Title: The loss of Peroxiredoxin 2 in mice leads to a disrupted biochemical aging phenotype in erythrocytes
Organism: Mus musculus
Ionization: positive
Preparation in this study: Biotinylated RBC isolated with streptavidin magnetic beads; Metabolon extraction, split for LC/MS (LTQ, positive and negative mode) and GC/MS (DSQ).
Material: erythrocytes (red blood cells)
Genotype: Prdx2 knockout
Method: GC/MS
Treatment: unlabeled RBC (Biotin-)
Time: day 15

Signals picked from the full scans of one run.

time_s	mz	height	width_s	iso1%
383	86.2	6.3e4	1	-
384	316.1	2.1e5	1	-
384	151.1	1.2e5	1	16
384	266.3	9.5e4	2	-
384	178.2	9.1e4	1	-
384	100.1	7.0e4	2	-
385	76.1	9.7e4	2	-
385	191.2	8.5e4	2	-
385	70.1	7.4e4	3	-
385	205.8	6.1e4	1	-
385	282.3	6.7e4	1	-
386	141.2	1.9e5	1	-
386	216.2	1.3e5	2	-
386	140.2	1.1e5	2	-
386	131.1	7.9e4	3	-
386	72.2	2.1e5	3	-
386	59.2	9.7e4	2	-
386	66.1	9.2e4	2	-
386	299.5	6.5e4	2	-
386	146.3	9.4e4	3	-
386	76.0	9.0e4	2	-
386	206.2	8.0e4	2	-
387	340.5	1.2e5	1	-
387	112.5	6.3e4	1	-
387	429.2	2.9e5	1	-
387	430.1	1.6e5	1	-
387	326.1	1.3e5	1	25
387	224.2	1.2e5	2	-
387	98.1	9.4e4	2	-
387	96.1	6.5e4	2	-
387	325.0	3.0e5	1	-
387	112.0	2.1e5	1	15
387	56.1	1.4e5	1	-
387	209.2	1.4e5	1	-
387	431.2	1.1e5	1	-
388	58.1	8.6e4	1	-
388	149.3	6.4e4	2	-
388	188.3	6.5e4	4	-
389	173.3	1.6e5	2	-
389	57.2	1.3e5	1	-
389	148.1	1.3e5	2	-
389	146.1	1.2e5	1	-
389	248.2	2.3e5	1	-
389	86.1	1.5e5	1	-
389	131.1	9.5e4	1	-
389	276.1	6.9e4	1	-
390	133.1	1.8e5	2	13
390	100.1	1.7e5	1	-
390	132.5	1.1e5	2	-
390	59.1	1.0e5	1	-
390	249.2	7.2e4	1	-
390	145.4	6.7e4	1	-
390	78.0	7.4e4	1	-
390	96.2	7.4e4	3	-
391	206.5	1.6e5	3	-
391	76.1	8.6e4	4	-
392	206.2	1.2e5	3	-
392	188.8	6.2e4	1	-
392	281.1	9.9e4	2	-
393	148.1	1.3e5	1	-
393	149.1	1.0e5	2	-
393	132.6	6.6e4	1	-
394	133.1	8.2e4	3	-
394	117.3	6.6e4	2	-
395	299.2	1.1e5	4	-
395	206.5	1.4e5	3	-
395	71.8	7.1e4	2	-
395	267.1	6.6e4	1	-
397	146.0	8.0e4	2	-
397	96.0	7.3e4	2	-
398	132.9	7.9e4	4	-
398	131.1	6.4e4	2	-
398	281.2	1.6e5	2	30
399	466.3	6.7e4	1	32
399	192.2	7.1e4	1	-
399	96.2	9.2e4	1	-
400	133.2	1.1e5	1	-
400	146.4	1.3e5	4	-
400	72.3	1.2e5	5	-
401	55.1	6.7e4	2	-
401	133.1	7.5e4	2	-
401	131.1	6.4e4	1	-
404	66.1	1.1e5	1	-
405	410.3	1.6e5	1	-
405	295.2	2.8e5	1	29
405	299.2	2.3e5	1	27
405	281.2	2.2e5	2	27
405	70.1	1.6e5	1	-
405	206.2	1.4e5	3	-
405	168.2	1.1e5	1	-
405	225.1	1.1e5	1	-
405	205.1	1.0e5	2	-
405	279.3	9.4e4	1	-
405	221.0	8.6e4	2	-
405	144.1	1.7e5	1	-
405	186.2	1.6e5	3	-
405	151.1	9.7e4	2	-
405	221.3	9.1e4	3	-
405	116.0	8.4e4	1	-
405	234.0	8.2e4	1	-
